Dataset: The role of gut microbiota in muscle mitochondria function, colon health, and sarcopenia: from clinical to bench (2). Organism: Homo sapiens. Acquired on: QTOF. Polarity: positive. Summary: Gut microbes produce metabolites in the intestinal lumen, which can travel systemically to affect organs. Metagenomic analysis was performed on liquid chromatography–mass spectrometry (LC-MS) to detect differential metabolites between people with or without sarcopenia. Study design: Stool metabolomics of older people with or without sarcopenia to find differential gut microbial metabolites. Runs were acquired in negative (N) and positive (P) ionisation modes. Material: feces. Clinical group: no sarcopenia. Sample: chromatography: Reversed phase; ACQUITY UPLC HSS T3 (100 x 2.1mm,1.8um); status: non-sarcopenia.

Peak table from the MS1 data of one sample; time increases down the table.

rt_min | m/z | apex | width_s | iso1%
2.31 | 311.161 | 5.6e2 | 4 | -
2.31 | 338.162 | 5.3e2 | 5 | -
2.31 | 222.112 | 5.0e2 | 5 | -
2.31 | 248.139 | 4.9e2 | 3 | -
2.31 | 276.119 | 4.4e2 | 2 | -
2.31 | 337.197 | 4.1e2 | 3 | -
2.31 | 269.149 | 3.4e2 | 8 | -
2.31 | 336.191 | 3.3e2 | 3 | -
2.32 | 216.102 | 1.4e3 | 5 | 26
2.32 | 253.128 | 1.1e3 | 3 | -
2.32 | 138.092 | 7.6e2 | 3 | -
2.32 | 270.154 | 4.3e2 | 3 | -
2.32 | 221.090 | 4.1e2 | 2 | -
2.32 | 170.081 | 4.1e2 | 2 | -
2.32 | 312.132 | 3.3e2 | 2 | -
2.33 | 181.096 | 9.7e2 | 2 | -
2.33 | 233.128 | 7.9e2 | 7 | -
2.33 | 132.048 | 5.8e2 | 2 | -
2.33 | 86.061 | 5.7e2 | 7 | -
2.33 | 295.035 | 5.1e2 | 2 | -
2.33 | 133.032 | 4.9e2 | 3 | -
2.33 | 336.154 | 4.7e2 | 6 | -
2.33 | 105.070 | 4.5e2 | 2 | -
2.33 | 164.071 | 4.0e2 | 3 | -
2.33 | 235.107 | 3.2e2 | 4 | -
2.33 | 280.117 | 2.6e2 | 3 | -
2.34 | 192.068 | 1.4e3 | 3 | -
2.34 | 214.051 | 1.1e3 | 2 | -
2.34 | 174.058 | 8.1e2 | 2 | -
2.34 | 455.212 | 5.7e2 | 4 | -
2.34 | 309.999 | 5.0e2 | 2 | -
2.34 | 139.075 | 4.7e2 | 27 | -
2.34 | 222.149 | 3.8e2 | 7 | -
2.34 | 146.165 | 3.4e2 | 5 | -
2.35 | 385.110 | 4.2e2 | 2 | -
2.35 | 245.100 | 4.0e2 | 2 | -
2.35 | 293.150 | 3.6e2 | 7 | -
2.35 | 220.097 | 1.2e3 | 3 | -
2.35 | 150.079 | 9.9e2 | 2 | -
2.35 | 452.176 | 7.7e2 | 6 | -
2.35 | 301.175 | 7.5e2 | 10 | -
2.35 | 350.232 | 5.9e2 | 3 | -
2.35 | 367.100 | 5.8e2 | 2 | -
2.35 | 137.060 | 3.5e2 | 2 | -
2.35 | 252.160 | 2.8e2 | 2 | -
2.35 | 151.093 | 2.6e2 | 3 | -
2.36 | 457.130 | 1.3e3 | 17 | -
2.36 | 218.139 | 9.0e2 | 3 | -
2.36 | 302.138 | 6.8e2 | 4 | -
2.36 | 341.033 | 3.7e2 | 4 | -
2.36 | 122.096 | 3.5e2 | 5 | -
2.37 | 191.089 | 1.2e3 | 3 | -
2.37 | 322.201 | 3.2e2 | 2 | -
2.37 | 260.063 | 3.2e2 | 3 | -
2.37 | 94.041 | 3.2e2 | 12 | -
2.38 | 172.097 | 7.6e2 | 3 | -
2.38 | 355.196 | 5.5e2 | 7 | -
2.38 | 132.081 | 3.8e2 | 3 | -
2.38 | 69.516 | 2.5e2 | 5 | -
2.39 | 146.060 | 1.0e3 | 4 | -
2.39 | 133.086 | 6.2e2 | 2 | -
2.39 | 144.081 | 5.4e2 | 2 | -
2.39 | 227.081 | 3.3e2 | 2 | -
2.39 | 181.086 | 3.1e2 | 3 | -
2.39 | 200.092 | 2.7e2 | 4 | -
2.40 | 146.117 | 9.0e2 | 4 | -
2.40 | 89.060 | 7.4e2 | 3 | -
2.40 | 159.092 | 5.5e2 | 3 | -
2.40 | 277.154 | 9.0e2 | 3 | -
2.40 | 130.065 | 5.5e2 | 4 | -
2.40 | 321.166 | 4.2e2 | 3 | -
2.40 | 350.052 | 3.6e2 | 2 | -
2.41 | 221.090 | 6.6e2 | 2 | -
2.41 | 259.997 | 5.5e2 | 2 | -
2.41 | 313.175 | 4.4e2 | 3 | -
2.42 | 138.092 | 9.3e2 | 3 | -
2.42 | 152.071 | 9.3e2 | 4 | -
2.42 | 181.097 | 8.7e2 | 3 | -
2.42 | 272.196 | 4.3e2 | 2 | -
2.42 | 56.966 | 4.0e2 | 16 | -
2.42 | 182.081 | 3.7e2 | 14 | -
2.42 | 167.002 | 3.4e2 | 2 | -
2.43 | 209.128 | 1.1e3 | 5 | -
2.43 | 171.033 | 3.4e2 | 3 | -
2.44 | 118.066 | 6.0e2 | 5 | -
2.44 | 194.118 | 5.9e2 | 3 | -
2.44 | 141.008 | 5.4e2 | 3 | -
2.44 | 91.055 | 4.9e2 | 7 | -
2.44 | 223.096 | 3.1e2 | 2 | -
2.45 | 297.181 | 1.4e3 | 3 | -
2.45 | 119.073 | 6.3e2 | 3 | -
2.45 | 190.108 | 5.9e2 | 2 | -
2.45 | 326.196 | 5.5e2 | 3 | -
2.45 | 296.111 | 4.4e2 | 2 | -
2.45 | 85.065 | 2.8e2 | 2 | -
2.45 | 264.159 | 4.2e2 | 3 | -
2.45 | 167.070 | 4.1e2 | 7 | -
2.45 | 213.043 | 3.9e2 | 2 | -
2.45 | 230.102 | 2.3e2 | 2 | -
2.46 | 347.124 | 8.3e2 | 2 | -
2.46 | 195.079 | 5.9e2 | 2 | -
2.46 | 243.085 | 4.9e2 | 2 | -
2.46 | 253.071 | 4.8e2 | 2 | -
2.46 | 137.060 | 4.1e2 | 7 | -
2.46 | 197.080 | 3.8e2 | 24 | -
2.47 | 384.057 | 8.7e2 | 3 | -
2.47 | 309.036 | 7.6e2 | 3 | -
2.48 | 199.096 | 5.5e2 | 45 | -
2.48 | 356.062 | 4.7e2 | 3 | -
2.48 | 155.070 | 4.7e2 | 21 | -
2.49 | 144.048 | 1.4e3 | 3 | -
2.49 | 321.156 | 1.1e3 | 3 | -
2.50 | 459.146 | 4.4e2 | 4 | -
2.50 | 83.050 | 2.8e2 | 5 | -
2.50 | 306.133 | 1.3e3 | 3 | -
2.50 | 241.106 | 3.9e2 | 24 | -
2.50 | 192.138 | 3.8e2 | 3 | -
2.50 | 70.065 | 3.4e2 | 5 | -
2.50 | 91.015 | 2.9e2 | 7 | -
2.50 | 74.932 | 2.7e2 | 5 | -
2.50 | 115.955 | 2.6e2 | 5 | -
2.51 | 142.976 | 1.2e3 | 134 | -
2.51 | 150.127 | 3.3e2 | 6 | -
2.51 | 218.117 | 3.2e2 | 3 | -
2.52 | 323.196 | 9.6e2 | 3 | -
2.52 | 377.178 | 7.7e2 | 6 | -
2.52 | 281.105 | 4.9e2 | 6 | -
2.52 | 217.155 | 4.4e2 | 2 | -
2.52 | 136.076 | 3.8e2 | 3 | -
2.52 | 243.118 | 2.6e2 | 5 | -
2.53 | 178.134 | 9.6e2 | 4 | -
2.53 | 398.216 | 4.7e2 | 4 | -
2.53 | 466.160 | 3.2e2 | 2 | -
2.53 | 313.177 | 3.2e2 | 4 | -
2.54 | 254.139 | 4.7e2 | 6 | -
2.54 | 126.999 | 2.8e2 | 4 | -
2.55 | 251.139 | 6.0e2 | 4 | -
2.55 | 624.209 | 4.9e2 | 3 | -
2.55 | 251.089 | 4.7e2 | 16 | -
2.55 | 250.144 | 4.6e2 | 4 | -
2.55 | 118.086 | 4.4e2 | 2 | -
2.55 | 207.112 | 3.4e2 | 2 | -
2.55 | 316.154 | 1.3e3 | 4 | 24
2.55 | 224.128 | 6.3e2 | 3 | -
2.55 | 382.078 | 5.9e2 | 3 | -
2.55 | 243.150 | 4.1e2 | 3 | -
2.56 | 265.156 | 1.4e3 | 4 | -
2.56 | 455.212 | 5.6e2 | 3 | -
2.56 | 160.134 | 4.3e2 | 2 | -
2.56 | 364.067 | 3.2e2 | 2 | -
2.57 | 120.081 | 5.5e2 | 5 | -
2.57 | 313.153 | 5.4e2 | 2 | -
2.58 | 314.207 | 1.2e3 | 3 | -
2.58 | 228.123 | 7.0e2 | 2 | -
2.58 | 181.086 | 4.5e2 | 33 | -
2.58 | 214.120 | 2.5e2 | 3 | -
2.59 | 239.089 | 4.0e2 | 39 | -
2.59 | 156.978 | 3.3e2 | 4 | -
2.59 | 223.096 | 2.8e2 | 8 | -
2.60 | 284.074 | 4.5e2 | 2 | -
2.60 | 155.107 | 3.3e2 | 5 | -
2.60 | 265.115 | 3.2e2 | 2 | -
2.60 | 176.107 | 1.6e3 | 7 | -
2.60 | 326.038 | 7.2e2 | 3 | -
2.60 | 258.116 | 4.3e2 | 2 | -
2.60 | 316.223 | 4.3e2 | 3 | -
2.60 | 158.937 | 2.8e2 | 3 | -
2.61 | 156.102 | 4.8e2 | 2 | -
2.61 | 95.085 | 3.4e2 | 7 | -
2.61 | 143.019 | 2.7e2 | 4 | -
2.62 | 240.123 | 1.4e3 | 3 | -
2.62 | 297.155 | 1.0e3 | 2 | -
2.62 | 114.091 | 9.2e2 | 4 | -
2.62 | 151.075 | 7.8e2 | 48 | -
2.62 | 381.201 | 5.7e2 | 3 | -
2.62 | 107.967 | 3.9e2 | 5 | -
2.62 | 335.110 | 3.7e2 | 2 | -
2.63 | 267.168 | 3.0e2 | 3 | -
2.64 | 214.108 | 6.5e2 | 3 | -
2.64 | 336.145 | 4.4e2 | 4 | -
2.65 | 172.097 | 1.0e3 | 3 | -
2.65 | 210.112 | 9.3e2 | 3 | -
2.65 | 327.193 | 6.1e2 | 7 | -
2.66 | 321.153 | 6.8e2 | 3 | -
2.66 | 259.939 | 2.6e2 | 6 | -
2.67 | 293.150 | 9.9e2 | 3 | -
2.67 | 246.079 | 5.0e2 | 2 | -
2.67 | 89.060 | 4.8e2 | 3 | -
2.68 | 319.151 | 1.2e3 | 3 | -
2.68 | 252.160 | 5.5e2 | 3 | -
2.68 | 200.023 | 3.2e2 | 6 | -
2.68 | 85.029 | 2.3e2 | 4 | -
2.69 | 261.047 | 1.6e3 | 4 | -
2.69 | 320.152 | 4.5e2 | 2 | -
2.70 | 367.099 | 1.1e3 | 3 | -
2.70 | 353.206 | 7.8e2 | 3 | -
2.70 | 345.117 | 7.2e2 | 2 | -
2.70 | 137.060 | 6.1e2 | 6 | -
2.70 | 155.038 | 2.9e2 | 2 | -
2.70 | 292.118 | 7.2e2 | 4 | -
2.70 | 482.257 | 5.9e2 | 2 | -
2.70 | 91.055 | 3.7e2 | 3 | -
2.70 | 239.126 | 3.5e2 | 3 | -
2.70 | 232.132 | 2.6e2 | 2 | -
2.71 | 141.091 | 5.3e2 | 42 | -
2.71 | 326.161 | 4.1e2 | 3 | -
2.71 | 339.191 | 3.7e2 | 10 | -
2.71 | 272.937 | 3.0e2 | 22 | -
2.72 | 309.180 | 1.2e3 | 4 | -
2.72 | 86.097 | 1.2e3 | 4 | -
2.72 | 159.150 | 4.1e2 | 2 | -
2.72 | 72.081 | 3.8e2 | 26 | -
2.72 | 345.213 | 3.7e2 | 4 | -
2.72 | 338.967 | 3.6e2 | 7 | -
2.73 | 145.134 | 1.4e3 | 3 | -
2.73 | 311.107 | 8.7e2 | 4 | -
2.73 | 213.159 | 4.8e2 | 2 | -
2.73 | 237.159 | 4.7e2 | 3 | -
2.73 | 283.115 | 2.9e2 | 7 | -
2.73 | 79.055 | 2.9e2 | 7 | -
2.74 | 359.228 | 6.6e2 | 3 | -
2.75 | 146.060 | 1.5e3 | 3 | -
2.75 | 318.202 | 8.2e2 | 3 | -
2.75 | 169.086 | 7.6e2 | 48 | -
2.75 | 288.185 | 5.1e2 | 3 | -
2.75 | 155.107 | 4.3e2 | 24 | -
2.75 | 215.085 | 2.9e2 | 3 | -
2.75 | 319.164 | 1.6e3 | 3 | 22
2.75 | 213.112 | 8.2e2 | 47 | -
2.75 | 260.102 | 7.8e2 | 3 | -
2.75 | 251.089 | 5.9e2 | 17 | -
2.75 | 218.081 | 5.6e2 | 3 | -
2.75 | 335.160 | 4.5e2 | 2 | -
2.75 | 264.135 | 3.6e2 | 2 | -
2.75 | 281.103 | 3.5e2 | 3 | -
2.75 | 107.967 | 2.7e2 | 5 | -
2.76 | 152.034 | 8.0e2 | 3 | -
2.76 | 234.149 | 4.9e2 | 3 | -
2.76 | 267.168 | 3.8e2 | 4 | -
2.76 | 85.065 | 3.1e2 | 5 | -
2.77 | 112.953 | 3.1e2 | 5 | -
2.77 | 188.072 | 3.0e2 | 3 | -
2.78 | 348.192 | 3.7e2 | 3 | -
2.78 | 315.136 | 3.6e2 | 3 | -
2.78 | 222.078 | 3.6e2 | 5 | -
2.78 | 180.102 | 3.0e2 | 2 | -
2.79 | 251.175 | 6.6e2 | 3 | -
2.79 | 200.022 | 2.7e2 | 5 | -
2.79 | 197.118 | 9.0e2 | 26 | -
2.79 | 95.049 | 8.3e2 | 54 | -
2.79 | 130.065 | 5.1e2 | 14 | -
2.79 | 281.146 | 4.6e2 | 2 | -
2.79 | 367.150 | 4.2e2 | 3 | -
2.80 | 211.095 | 8.6e2 | 46 | -
2.81 | 335.171 | 7.3e2 | 3 | -
2.81 | 285.181 | 6.8e2 | 4 | -
2.81 | 345.212 | 6.4e2 | 4 | -
2.81 | 201.070 | 5.7e2 | 3 | -
2.81 | 262.981 | 4.0e2 | 36 | -
2.81 | 311.195 | 3.7e2 | 2 | -
2.82 | 332.218 | 4.1e2 | 3 | -
2.82 | 123.081 | 3.7e2 | 37 | -
2.82 | 111.080 | 3.0e2 | 8 | -
2.82 | 197.079 | 2.4e2 | 3 | -
2.83 | 214.108 | 6.3e2 | 3 | -
2.83 | 241.106 | 3.3e2 | 10 | -
2.84 | 209.079 | 6.4e2 | 27 | -
2.84 | 195.101 | 7.6e2 | 32 | -
2.84 | 260.186 | 7.1e2 | 2 | -
2.84 | 227.083 | 4.4e2 | 3 | -
2.84 | 221.069 | 3.7e2 | 3 | -
2.85 | 218.175 | 1.6e3 | 3 | -
2.85 | 350.232 | 8.4e2 | 5 | -
2.85 | 193.084 | 5.8e2 | 54 | -
2.85 | 302.207 | 5.5e2 | 7 | -
2.85 | 295.116 | 5.1e2 | 16 | -
2.86 | 253.105 | 7.7e2 | 42 | -
2.86 | 247.108 | 3.6e2 | 2 | -
2.86 | 156.102 | 3.3e2 | 8 | -
2.87 | 153.091 | 1.1e3 | 52 | -
2.87 | 183.112 | 9.9e2 | 4 | -
2.87 | 360.212 | 5.7e2 | 4 | -
2.87 | 315.134 | 5.6e2 | 8 | -
2.87 | 288.190 | 5.6e2 | 8 | -
2.87 | 365.056 | 5.6e2 | 2 | -
2.87 | 279.022 | 4.7e2 | 2 | -
2.88 | 244.118 | 7.0e2 | 3 | -
2.88 | 212.092 | 4.8e2 | 2 | -
2.88 | 264.123 | 4.1e2 | 3 | -
2.88 | 74.932 | 2.5e2 | 3 | -
2.89 | 279.133 | 6.0e2 | 4 | -
2.89 | 291.144 | 4.3e2 | 7 | -
2.89 | 321.180 | 3.4e2 | 3 | -
2.89 | 126.999 | 2.8e2 | 11 | -
2.89 | 232.097 | 1.5e3 | 3 | -
2.89 | 272.937 | 3.1e2 | 2 | -
2.89 | 91.015 | 3.0e2 | 6 | -
2.90 | 297.180 | 1.3e3 | 6 | -
2.91 | 296.135 | 7.5e2 | 3 | -
2.91 | 291.171 | 4.6e2 | 2 | -
2.92 | 335.160 | 1.5e3 | 4 | 25
2.92 | 303.134 | 4.7e2 | 5 | -
2.92 | 279.170 | 3.5e2 | 3 | -
2.92 | 338.967 | 3.2e2 | 4 | -
2.92 | 115.957 | 3.0e2 | 4 | -
2.94 | 256.116 | 1.2e3 | 3 | -
2.94 | 331.165 | 1.0e3 | 4 | -
2.94 | 207.149 | 6.0e2 | 3 | -
2.94 | 231.206 | 7.5e2 | 4 | -
2.94 | 217.098 | 5.9e2 | 3 | -
2.94 | 107.049 | 4.1e2 | 21 | -
2.94 | 297.131 | 3.3e2 | 14 | -
2.95 | 263.139 | 9.6e2 | 4 | -
2.95 | 114.502 | 7.7e2 | 3 | -
2.95 | 180.102 | 7.6e2 | 4 | -
2.95 | 354.131 | 3.7e2 | 3 | -
2.95 | 308.185 | 3.5e2 | 2 | -
2.96 | 166.087 | 8.2e2 | 3 | -
2.96 | 287.034 | 6.4e2 | 2 | -
2.96 | 123.508 | 5.6e2 | 2 | -
2.96 | 184.097 | 5.3e2 | 3 | -
2.96 | 206.080 | 4.9e2 | 2 | -
2.96 | 243.121 | 4.8e2 | 4 | -
2.96 | 320.993 | 4.8e2 | 2 | -
2.96 | 148.040 | 4.5e2 | 3 | -
2.96 | 271.115 | 3.4e2 | 16 | -
2.96 | 191.155 | 3.2e2 | 5 | -
2.96 | 122.965 | 2.8e2 | 4 | -
2.97 | 372.141 | 1.3e3 | 3 | 23
2.97 | 286.144 | 1.1e3 | 3 | 25
2.97 | 146.092 | 8.4e2 | 3 | -
2.97 | 281.100 | 2.9e2 | 2 | -
2.98 | 338.197 | 4.8e2 | 4 | -
2.98 | 193.170 | 4.6e2 | 3 | -
2.98 | 146.117 | 2.9e2 | 4 | -
2.98 | 67.054 | 2.6e2 | 9 | -
2.99 | 87.044 | 4.9e2 | 61 | -
2.99 | 139.075 | 4.1e2 | 23 | -
2.99 | 158.166 | 3.4e2 | 4 | -
2.99 | 156.102 | 3.2e2 | 6 | -
2.99 | 313.163 | 2.7e2 | 5 | -
2.99 | 148.076 | 5.2e2 | 3 | -
2.99 | 70.958 | 3.2e2 | 3 | -
2.99 | 329.149 | 2.6e2 | 2 | -
2.99 | 179.107 | 2.4e2 | 3 | -
3.00 | 245.186 | 1.2e3 | 3 | -
3.00 | 235.095 | 3.4e2 | 12 | -
3.00 | 359.228 | 2.9e2 | 2 | -
3.01 | 255.170 | 6.6e2 | 2 | -
3.01 | 255.121 | 5.4e2 | 45 | -
3.01 | 279.170 | 5.3e2 | 4 | -
3.01 | 273.181 | 4.1e2 | 3 | -
3.01 | 107.967 | 3.0e2 | 8 | -
3.02 | 433.203 | 7.1e2 | 2 | -
3.02 | 185.128 | 6.5e2 | 2 | -
3.02 | 428.248 | 4.0e2 | 2 | -
3.02 | 114.092 | 3.0e2 | 5 | -
3.03 | 236.164 | 7.2e2 | 4 | -
3.04 | 113.097 | 1.3e3 | 4 | -
3.04 | 99.044 | 9.2e2 | 37 | -
3.04 | 111.080 | 3.7e2 | 25 | -
3.04 | 269.099 | 3.2e2 | 8 | -
3.04 | 223.044 | 1.4e3 | 3 | -
3.04 | 229.062 | 1.0e3 | 2 | -
3.04 | 283.065 | 7.3e2 | 2 | -
3.04 | 207.079 | 5.7e2 | 2 | -
3.04 | 113.986 | 5.5e2 | 3 | -
3.04 | 264.070 | 5.5e2 | 3 | -
3.04 | 336.191 | 4.5e2 | 6 | -
3.04 | 327.139 | 3.7e2 | 2 | -
3.04 | 125.060 | 3.1e2 | 2 | -
3.05 | 305.046 | 3.7e2 | 2 | -
3.06 | 402.233 | 1.3e3 | 3 | -
3.06 | 267.120 | 1.0e3 | 22 | -
3.06 | 95.086 | 7.6e2 | 10 | -
3.06 | 183.102 | 7.3e2 | 8 | -
3.06 | 71.050 | 2.6e2 | 3 | -
3.07 | 407.188 | 1.2e3 | 3 | -
3.08 | 229.097 | 8.8e2 | 3 | -
3.08 | 299.207 | 7.6e2 | 3 | -
3.08 | 214.087 | 5.8e2 | 3 | -
3.09 | 94.041 | 4.2e2 | 69 | -
3.09 | 155.071 | 2.9e2 | 6 | -
3.09 | 320.185 | 1.6e3 | 3 | -
3.09 | 127.006 | 1.5e3 | 3 | -
3.09 | 532.216 | 1.2e3 | 4 | 28
3.09 | 333.181 | 7.0e2 | 7 | -
3.09 | 168.033 | 4.9e2 | 3 | -
3.09 | 144.081 | 3.9e2 | 11 | -
3.10 | 279.169 | 1.0e3 | 4 | -
3.10 | 68.995 | 3.9e2 | 20 | -
3.10 | 354.131 | 3.8e2 | 3 | -
3.10 | 243.019 | 3.3e2 | 2 | -
3.10 | 135.081 | 2.5e2 | 3 | -
3.11 | 165.091 | 8.2e2 | 24 | -
3.11 | 311.147 | 5.0e2 | 21 | -
3.11 | 125.059 | 4.0e2 | 4 | -
3.11 | 147.092 | 3.1e2 | 2 | -
3.11 | 226.110 | 3.1e2 | 3 | -
3.12 | 265.105 | 9.6e2 | 22 | -
